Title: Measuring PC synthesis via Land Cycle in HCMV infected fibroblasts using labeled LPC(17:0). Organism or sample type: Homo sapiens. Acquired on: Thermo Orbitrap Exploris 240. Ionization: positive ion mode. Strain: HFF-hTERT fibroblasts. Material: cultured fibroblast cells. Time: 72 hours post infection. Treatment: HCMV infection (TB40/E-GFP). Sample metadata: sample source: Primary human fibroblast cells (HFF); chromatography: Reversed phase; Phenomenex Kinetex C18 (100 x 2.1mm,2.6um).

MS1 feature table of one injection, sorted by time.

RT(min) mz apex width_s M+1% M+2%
7.43 1458.088 7.6e5 2 - -
7.43 1449.052 7.4e5 2 - -
7.43 565.519 6.9e5 3 - -
7.43 264.269 5.8e5 2 - -
7.43 625.624 5.6e5 3 - -
7.44 1076.032 9.1e5 2 - -
7.44 1510.106 7.6e5 4 - -
7.44 1519.150 7.3e5 4 - -
7.44 1099.018 7.1e5 3 - -
7.45 1466.052 7.4e5 3 - -
7.45 821.644 6.9e5 5 - -
7.46 686.200 7.1e5 5 - -
7.47 1452.101 6.2e5 2 - -
7.52 813.547 8.9e5 3 - -
7.53 1492.131 8.9e5 9 - -
7.53 805.626 8.3e5 6 - -
7.53 1462.085 7.7e5 4 - -
7.53 685.205 6.9e5 4 - -
7.54 838.560 6.4e5 6 - -
7.56 817.579 7.8e5 20 - -
7.57 783.639 8.8e5 4 - -
7.58 731.579 7.7e5 5 - -
7.58 756.589 6.2e5 7 - -
7.59 830.639 9.1e5 4 - -
7.59 785.085 8.1e5 9 - -
7.59 840.574 6.6e5 12 - -
7.59 759.223 6.3e5 2 - -
7.60 1558.092 8.8e5 6 - -
7.60 1597.197 6.1e5 7 - -
7.61 796.077 5.5e5 9 - -
7.62 714.543 5.3e5 7 - -
7.62 398.334 5.0e5 2 - -
7.62 266.284 5.0e5 2 - -
7.63 824.557 8.7e5 7 - -
7.63 869.674 6.5e5 5 - -
7.63 704.524 5.1e5 6 - -
7.63 856.584 4.4e5 6 - -
7.64 1550.117 7.6e5 5 92 -
7.66 627.536 8.8e5 6 - -
7.66 480.309 8.5e5 2 - -
7.66 809.084 7.3e5 7 - -
7.66 504.308 3.9e5 4 - -
7.67 780.553 6.0e5 4 - -
7.67 773.528 5.8e5 5 - -
7.67 836.543 4.3e5 6 - -
7.67 971.722 3.9e5 5 - -
7.67 831.640 3.5e5 8 - -
7.67 992.701 3.2e5 4 - -
7.68 876.570 7.8e5 7 61 -
7.68 257.267 6.9e5 23 - -
7.68 850.556 6.0e5 4 - -
7.68 807.571 4.2e5 7 - -
7.68 815.562 4.1e5 7 - -
7.68 731.606 3.8e5 8 - -
7.68 678.543 3.2e5 4 - -
7.69 704.579 3.3e5 7 - -
7.70 864.572 4.6e5 13 - -
7.70 285.298 4.2e5 7 - -
7.70 838.558 4.1e5 13 - -
7.71 1347.851 3.8e5 5 - -
7.71 587.551 3.2e5 10 - -
7.71 1325.870 2.3e5 3 - -
7.72 755.539 6.5e5 6 - -
7.72 1470.092 3.2e5 4 - -
7.72 582.509 3.1e5 4 - -
7.72 591.535 2.3e5 3 - -
7.73 861.620 7.1e5 8 - -
7.73 282.279 4.3e5 3 - -
7.73 1495.096 3.3e5 2 120 -
7.73 502.352 3.3e5 11 - -
7.73 848.615 3.0e5 7 - -
7.74 1428.077 8.8e5 4 - -
7.74 1110.778 7.1e5 5 - -
7.74 1510.116 6.8e5 6 61 -
7.74 782.603 5.5e5 11 - -
7.74 705.526 3.0e5 10 - -
7.74 1373.865 2.9e5 2 - -
7.75 1512.134 8.2e5 5 73 39
7.75 1462.120 5.3e5 4 66 -
7.75 1485.105 2.6e5 5 - -
7.76 561.524 8.6e5 4 57 -
7.76 764.559 8.4e5 8 47 -
7.76 1116.775 4.1e5 3 - -
7.76 1426.061 4.0e5 4 - -
7.76 641.546 3.6e5 3 - -
7.76 1430.089 3.5e5 7 - -
7.76 1497.107 3.0e5 5 - -
7.76 1172.741 2.9e5 3 - -
7.76 377.215 1.8e5 5 - -
7.77 1182.765 8.5e5 4 42 41
7.77 746.508 6.7e5 7 44 -
7.77 1200.777 6.7e5 2 - -
7.77 803.664 5.9e5 4 41 -
7.77 858.598 5.8e5 10 58 -
7.77 1235.907 5.1e5 2 - -
7.77 1472.103 4.0e5 7 85 -
7.77 1476.142 2.8e5 5 - -
7.77 740.497 2.7e5 5 - -
7.77 1493.091 2.6e5 4 - -
7.77 802.575 2.6e5 6 - -
